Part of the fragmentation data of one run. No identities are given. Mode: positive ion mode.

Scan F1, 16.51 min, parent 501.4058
501.405/100|88.113/19|413.266/15|102.129/10|441.093/5|111.092/3|414.297/2|466.293/2|441.173/1|103.131/1|484.356/1|381.190/1|466.442/1|441.308/1|484.306/1|111.058/1|414.241/1|323.220/1

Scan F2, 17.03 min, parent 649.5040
562.400/100|88.113/15

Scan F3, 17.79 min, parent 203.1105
82.999/100|143.055/99|101.009/69|203.113/44|143.019/15|102.128/8|161.066/5|102.094/4|161.095/4|111.004/3|120.967/3|186.115/3

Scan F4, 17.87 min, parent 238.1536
88.113/100|238.155/33|84.082/8|196.108/7|196.142/7|89.116/6|221.150/4|154.097/4|154.061/4|193.157/3|112.050/3|136.922/3|137.033/2|151.119/2|137.066/2

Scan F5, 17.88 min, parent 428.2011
88.114/100|102.130/78|428.197/70|307.937/17|341.187/16|100.112/15|383.329/11|306.012/10|368.018/4|323.889/4|89.115/3|341.221/3|304.989/3|164.929/3|263.940/3|219.996/2|345.125/2|342.910/2|338.863/2

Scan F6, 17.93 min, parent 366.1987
279.093/100|366.200/41|88.113/40|201.045/10|223.107/4|282.180/3|314.925/2|324.197/2

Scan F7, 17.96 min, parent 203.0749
143.055/100|82.999/99|101.009/67|143.019/14|203.074/8|161.066/6|111.003/5|141.079/3|125.048/2|88.116/2|119.024/2

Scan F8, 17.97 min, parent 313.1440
149.023/100|91.056/75|313.144/56|205.085/32|239.070/6|294.916/4|102.130/4|253.109/3|121.027/2|121.034/2|221.163/2

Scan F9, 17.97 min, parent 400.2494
88.113/100|400.252/44|339.969/12|257.967/4|256.966/4|338.964/4|219.924/3|339.991/2|382.305/2

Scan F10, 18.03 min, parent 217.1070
98.976/100|217.103/68|157.017/45|114.917/19|155.070/7|158.941/7|158.008/7|173.083/6|159.033/6|156.967/5|54.987/5|88.110/4|157.067/4|118.084/3|156.928/3|158.017/3|100.116/3|129.070/2|198.893/2|83.049/2|176.034/2|175.144/2

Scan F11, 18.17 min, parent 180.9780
180.978/100|121.121/66|98.976/64|61.067/39|102.971/21|79.077/19|139.086/19|140.001/18|123.089/17|139.064/12|163.076/11|54.988/9|97.077/8|138.066/6|152.065/6|122.981/6|103.105/4|153.137/4|135.114/4|58.984/4|163.029/2|103.112/2

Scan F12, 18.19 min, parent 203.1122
143.055/100|82.999/97|101.009/73|203.112/38|143.021/13|161.064/5|101.951/3|186.112/3|111.004/3|119.025/3|102.091/2|161.972/2

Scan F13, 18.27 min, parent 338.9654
338.967/100|256.964/65|158.997/43|98.976/28|219.017/22|219.053/19|159.033/15|174.939/9|279.074/8|219.091/6|216.984/6|180.977/6|256.997/5|218.927/4|102.129/4|218.946/4|279.039/4|214.954/3|278.984/3|216.948/3|260.956/2|278.935/2

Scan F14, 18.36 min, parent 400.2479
88.113/100|400.248/58|339.971/35|338.966/13|256.963/12|257.967/11

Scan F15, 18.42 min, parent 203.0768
143.055/100|82.999/97|101.009/78|143.018/15|203.076/7|161.066/4|111.005/3|185.080/3|143.035/3|119.019/2|161.967/2|186.119/2|162.007/2|161.093/2

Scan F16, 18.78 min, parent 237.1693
98.976/100|159.032/63|158.995/34|237.169/29|88.113/27|219.090/17|219.053/12|159.068/9|99.013/8|195.122/7|157.053/7|54.989/4|219.130/4|96.996/3|154.010/3|153.069/3|150.055/3|220.123/2|195.092/2|84.082/2|177.060/2

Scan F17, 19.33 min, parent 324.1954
324.199/100|279.095/56|223.108/38|282.183/27|263.985/18|88.113/17|181.060/13|307.254/11|201.044/11|241.124/11|307.174/10|139.012/10|282.142/10|240.141/9|264.132/7|84.083/6|149.023/6|101.059/5|239.140/5|113.062/5|98.977/5|289.163/5

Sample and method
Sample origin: Rattus norvegicus
Study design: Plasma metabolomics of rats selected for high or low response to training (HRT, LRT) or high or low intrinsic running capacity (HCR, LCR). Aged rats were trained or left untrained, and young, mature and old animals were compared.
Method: RP LC-QTOF
Time: 14 week of age
Treatment: untrained control
Strain: high capacity runner (HCR)
Sex: Male
Material: plasma
Study: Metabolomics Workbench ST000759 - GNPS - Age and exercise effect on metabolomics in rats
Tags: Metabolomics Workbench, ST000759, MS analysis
